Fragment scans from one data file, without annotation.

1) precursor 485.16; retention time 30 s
strong (>30%): 56.52 64.20 110.41 126.32 172.05 221.05 234.85

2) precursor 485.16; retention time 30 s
strong (>30%): 215.29 485.16
medium (5-30%): 72.99 75.70 78.01 83.68 121.49 182.11 224.94 304.24

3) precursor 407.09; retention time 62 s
strong (>30%): 245.04
medium (5-30%): 215.89
weak (<5%): 245.01

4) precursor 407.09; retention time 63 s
strong (>30%): 50.09 52.49 56.82

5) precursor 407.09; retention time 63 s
strong (>30%): 245.04
medium (5-30%): 67.35 107.60 111.05 172.81 215.87 296.99 341.87 384.83

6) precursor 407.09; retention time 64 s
strong (>30%): 57.20 58.13 60.04 61.26 87.70 116.95 140.12 147.38 245.04 398.95

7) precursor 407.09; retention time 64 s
strong (>30%): 73.83 103.32 221.04

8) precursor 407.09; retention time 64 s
strong (>30%): 215.88 245.04
medium (5-30%): 58.68 111.38 117.85 121.04 127.65 154.33 190.77 219.92 228.24 268.03

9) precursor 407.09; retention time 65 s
strong (>30%): 59.56 66.86 80.31 91.54 92.05 104.76 124.47 132.10 183.33 212.62 272.42

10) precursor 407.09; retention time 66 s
strong (>30%): 245.04
medium (5-30%): 68.44 83.07 83.79 85.84 91.83 94.51 129.71 191.76 232.72

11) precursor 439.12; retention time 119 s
strong (>30%): 165.02 215.61 217.05 297.09 439.12
medium (5-30%): 123.07 128.05 155.03 169.05 227.05 231.74 245.06 304.25 418.03

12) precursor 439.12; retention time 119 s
strong (>30%): 53.81 54.14 106.59 122.90 146.31 165.02 217.05 221.06

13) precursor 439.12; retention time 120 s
strong (>30%): 63.20 73.26 79.43 87.61 221.05 267.86 397.67 405.29

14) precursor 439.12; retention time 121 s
strong (>30%): 215.61
medium (5-30%): 63.33 109.46 165.02 217.05 297.09 304.26 432.65

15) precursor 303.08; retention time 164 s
strong (>30%): 50.03 51.06 59.24 77.68 197.04 199.14 200.52 221.04 303.09

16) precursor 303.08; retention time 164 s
strong (>30%): 303.08
medium (5-30%): 217.12
weak (<5%): 74.67 74.83 186.58 200.07 303.12

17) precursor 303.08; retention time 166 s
strong (>30%): 53.00 56.50 78.52 94.10 102.49 119.83 135.32 284.07

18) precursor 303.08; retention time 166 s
strong (>30%): 303.08
weak (<5%): 217.11 217.13 303.12

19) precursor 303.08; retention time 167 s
strong (>30%): 303.08
medium (5-30%): 54.60 69.90 79.26 81.83 86.10 112.72 118.75 141.29 184.82 232.94

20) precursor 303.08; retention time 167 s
strong (>30%): 303.08
weak (<5%): 175.99 176.91 217.11 245.00 303.04 303.13

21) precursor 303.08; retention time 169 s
strong (>30%): 303.08
weak (<5%): 73.80 93.64 113.69 167.48 201.50 217.11 217.14 303.04

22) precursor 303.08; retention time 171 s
strong (>30%): 57.35 66.43 86.83 94.04 132.00 169.76 194.63

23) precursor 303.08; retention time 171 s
strong (>30%): 59.94 75.61 81.32 104.38 105.07 153.17 184.98 221.04

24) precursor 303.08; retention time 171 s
strong (>30%): 303.08
medium (5-30%): 58.38 191.77 217.11 223.76 228.11 229.21
weak (<5%): 54.59 73.25

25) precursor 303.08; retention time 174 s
strong (>30%): 65.60 83.81 132.72 144.12 221.03 231.92 292.11

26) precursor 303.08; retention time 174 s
strong (>30%): 52.03 53.74 58.42 58.43 79.39 83.78 88.58 93.59 141.78 151.92 244.45 250.60

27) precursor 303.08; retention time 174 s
strong (>30%): 217.13 303.08
medium (5-30%): 50.17 66.08 77.06 91.65 96.05 219.69

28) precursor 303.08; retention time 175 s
strong (>30%): 62.02 217.12 303.08
medium (5-30%): 53.58 68.34 70.91 73.09 80.87 88.40 99.19 101.03 111.85

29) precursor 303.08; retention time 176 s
strong (>30%): 217.13 303.08
medium (5-30%): 59.75 64.77 67.40 79.28 79.70 87.60 118.16 297.81

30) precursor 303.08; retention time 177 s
strong (>30%): 50.69 56.34 56.97 69.70 85.42 86.48 246.43 248.94 271.60

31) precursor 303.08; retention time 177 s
strong (>30%): 217.11 217.14 303.08
medium (5-30%): 53.40 61.72 67.48 69.34 107.00 179.84 230.98

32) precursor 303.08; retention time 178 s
strong (>30%): 53.53 94.00 103.93 131.94 168.75 221.04 292.96 300.54

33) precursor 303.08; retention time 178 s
strong (>30%): 50.01 53.43 59.56 78.39 84.62 100.89 120.23 121.67 279.59

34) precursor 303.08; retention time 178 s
strong (>30%): 51.81 72.50 75.66 102.16 169.28 217.11 217.14 303.08

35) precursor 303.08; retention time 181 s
strong (>30%): 80.11 80.53 140.89 143.46 167.72 221.05 225.01

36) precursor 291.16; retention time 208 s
strong (>30%): 56.44 57.40 62.54 67.91 93.47 122.35 175.20 185.44 189.98 221.03 230.88 244.76

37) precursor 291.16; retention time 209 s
strong (>30%): 273.15 291.16
medium (5-30%): 53.45 126.09 176.82 217.55 235.03 275.24

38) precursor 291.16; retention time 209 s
strong (>30%): 273.15 291.16
weak (<5%): 217.32

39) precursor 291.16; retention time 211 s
strong (>30%): 56.59 74.76 77.86 87.54 127.32 128.70 181.55 274.40

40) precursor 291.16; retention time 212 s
strong (>30%): 163.04 291.16
medium (5-30%): 69.18 125.69 189.09 191.03 199.08 221.04

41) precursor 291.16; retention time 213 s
strong (>30%): 83.72 97.83 102.83 139.43 147.56 163.04 178.49 185.90 217.09 249.83

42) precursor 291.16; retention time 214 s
strong (>30%): 62.85 120.33 123.31 155.49 163.04 170.89 221.04

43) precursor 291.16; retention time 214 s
strong (>30%): 216.25 216.27 291.16
medium (5-30%): 53.42 59.13 59.31 82.02 120.18 147.10 161.06 191.03 273.15

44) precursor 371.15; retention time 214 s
strong (>30%): 96.44 221.05 253.97

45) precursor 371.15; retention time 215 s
strong (>30%): 269.12 371.15
medium (5-30%): 125.02 216.23
weak (<5%): 56.00 146.37 147.50 191.12 304.27 324.98 371.20

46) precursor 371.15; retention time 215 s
strong (>30%): 60.45 67.00 101.41 103.90 106.96 134.95 183.12 200.09 221.05 337.93

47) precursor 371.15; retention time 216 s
strong (>30%): 85.09 90.19 91.05 114.21 120.17 137.45 168.73 195.40 256.12 270.71

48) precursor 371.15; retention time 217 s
strong (>30%): 57.89 59.61 83.38 88.81 90.93 105.60 109.94 166.81 217.09 221.06

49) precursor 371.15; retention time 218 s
strong (>30%): 269.11 371.15
medium (5-30%): 56.11 137.65 216.23 216.25 281.02 293.40

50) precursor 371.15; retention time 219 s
strong (>30%): 53.11 122.81 130.86 168.94 172.70 221.05 229.56 249.16 286.70

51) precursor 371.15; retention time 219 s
strong (>30%): 56.77 71.39 73.29 75.67 82.65 90.33 169.54 221.05

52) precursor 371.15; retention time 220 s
strong (>30%): 50.73 54.32 63.33 65.31 85.39 86.48 90.51 104.82 120.42 209.04 221.05 277.79

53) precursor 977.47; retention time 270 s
strong (>30%): 74.94 85.28 221.04 221.06 275.87 291.21 744.99

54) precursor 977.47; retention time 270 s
strong (>30%): 493.15 977.47
medium (5-30%): 304.25 507.31 933.48

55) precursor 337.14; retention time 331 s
strong (>30%): 79.05 81.07 93.07 105.07 107.09 224.73
medium (5-30%): 66.75 68.50 90.60 262.41

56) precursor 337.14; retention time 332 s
strong (>30%): 337.14
weak (<5%): 54.46 79.83 82.65 197.90 215.26 221.04

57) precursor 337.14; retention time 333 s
strong (>30%): 62.94 88.18 88.29 93.07 96.63 106.07 120.77 217.13 299.79 310.27

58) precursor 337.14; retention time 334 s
strong (>30%): 337.14
medium (5-30%): 50.50 79.02 79.17 81.07 93.07 95.97 231.77 263.15 278.33

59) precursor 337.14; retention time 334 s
strong (>30%): 53.86 59.98 69.07 79.02 91.05 93.07 98.61 115.64 119.79 121.98 136.68 221.04

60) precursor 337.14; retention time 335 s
strong (>30%): 337.14
medium (5-30%): 64.56 67.27 75.99 79.02 83.13 135.63 153.74 188.18 200.83 221.05
weak (<5%): 68.59

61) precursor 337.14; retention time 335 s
strong (>30%): 59.29 79.15 126.53 146.49 151.86 156.22 221.04 235.70 242.74

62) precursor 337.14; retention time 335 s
strong (>30%): 337.14
weak (<5%): 79.02 164.17 216.64 308.15

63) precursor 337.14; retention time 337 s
strong (>30%): 337.14
medium (5-30%): 58.20 64.04 72.40 217.82 304.25 305.55

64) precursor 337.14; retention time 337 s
strong (>30%): 51.85 52.92 73.77 73.87 107.74 221.05 281.67

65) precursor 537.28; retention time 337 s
strong (>30%): 57.32 61.60 72.13 79.19 95.94 221.05 445.11

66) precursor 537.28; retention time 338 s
strong (>30%): 151.04 537.28
medium (5-30%): 53.15 86.07 88.95 108.16 221.06 253.80 298.44

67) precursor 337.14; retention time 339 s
strong (>30%): 337.14
medium (5-30%): 50.47 51.98 65.36 67.63 75.12 77.67 80.37 107.09 136.25 183.85 221.05 253.26 310.33

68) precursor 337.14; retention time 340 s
strong (>30%): 58.26 90.62 145.54 160.91 173.58 175.55 193.04 220.38 246.37

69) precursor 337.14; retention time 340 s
strong (>30%): 337.14
medium (5-30%): 216.63
weak (<5%): 52.79 60.23 71.54 84.59 136.42 171.05 182.08 198.89 210.78 214.50

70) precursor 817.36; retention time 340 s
strong (>30%): 149.02 176.99 195.00 247.00 501.30 663.36
medium (5-30%): 120.97 213.00 221.05 245.05 265.01 319.23 321.03 427.26

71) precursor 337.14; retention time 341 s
strong (>30%): 221.06 337.14
medium (5-30%): 56.56 151.13 153.10 197.52 232.31

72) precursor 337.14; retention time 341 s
strong (>30%): 50.44 58.91 66.00 69.01 124.04 134.65 221.06 230.87 265.60

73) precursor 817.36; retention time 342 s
strong (>30%): 176.99 195.00 501.30 663.35
medium (5-30%): 79.10 106.24 120.97 149.02 167.03 213.00 247.00 265.00 319.23 321.04

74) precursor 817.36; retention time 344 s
strong (>30%): 501.30 663.36
medium (5-30%): 176.99 195.00 216.67 321.03
weak (<5%): 216.65 247.00

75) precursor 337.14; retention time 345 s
strong (>30%): 337.14
medium (5-30%): 65.34 221.05 236.84
weak (<5%): 75.89 82.18

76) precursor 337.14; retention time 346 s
strong (>30%): 337.14
medium (5-30%): 65.65 67.09 71.78 80.37 99.57 101.16 124.34 136.12 160.40 177.45 221.05

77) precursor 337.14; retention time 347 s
strong (>30%): 65.90 66.83 82.72 89.72 90.39 103.03 109.52 110.35 111.01 128.29 160.02 161.62

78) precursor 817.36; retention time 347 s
strong (>30%): 501.30
medium (5-30%): 176.99 195.00 304.26 321.03 663.36
weak (<5%): 142.84

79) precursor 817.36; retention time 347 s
strong (>30%): 61.60 112.51 125.10 195.00 221.06 301.28 315.40 501.30 663.36 779.59

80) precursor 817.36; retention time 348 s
strong (>30%): 501.30 663.35
medium (5-30%): 159.22 176.99 195.00 228.99 246.99 304.23 304.27 321.03
weak (<5%): 182.15 201.56 281.35 356.06

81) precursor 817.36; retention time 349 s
strong (>30%): 501.30 663.35
medium (5-30%): 176.99 195.00 199.17 263.63 304.24 319.87 321.03 339.04 409.05 545.25 633.13 804.20

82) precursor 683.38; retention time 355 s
strong (>30%): 623.36
medium (5-30%): 73.03 137.06 151.07 175.08 593.31 608.33
weak (<5%): 57.03 189.05 221.05 241.12

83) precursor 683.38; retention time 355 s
strong (>30%): 623.35
medium (5-30%): 683.38

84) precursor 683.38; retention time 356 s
strong (>30%): 623.36
medium (5-30%): 84.16 96.81 110.54 137.28 156.00 216.64 216.66 222.21 259.13 315.88 455.58 576.85 683.37

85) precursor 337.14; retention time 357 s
strong (>30%): 178.10 272.09
medium (5-30%): 56.96 146.07 151.08 163.08 175.11 177.09 191.11 251.06 258.09 263.08 281.10 287.11

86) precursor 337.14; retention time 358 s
strong (>30%): 178.10 287.11 296.12
medium (5-30%): 133.78 146.07 151.08 177.09 208.88 216.65 272.09 279.60 281.09 288.61 307.63

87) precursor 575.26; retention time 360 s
strong (>30%): 174.03 380.16 575.26
medium (5-30%): 173.06 175.04 214.10 229.12 365.14
weak (<5%): 63.92 151.07 159.04 199.07 304.25 367.15

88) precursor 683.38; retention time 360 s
strong (>30%): 623.35
medium (5-30%): 50.79 51.17 74.02 75.90 91.42 188.24 196.46 269.88 333.80 568.31 571.55

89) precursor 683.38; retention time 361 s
strong (>30%): 80.91 82.64 85.75 90.57 95.70 99.70 103.66 134.26 666.96

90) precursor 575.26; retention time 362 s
strong (>30%): 58.17 75.57 161.34 162.01 178.37 221.06 311.11 319.89 469.76

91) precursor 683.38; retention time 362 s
strong (>30%): 623.35 683.37
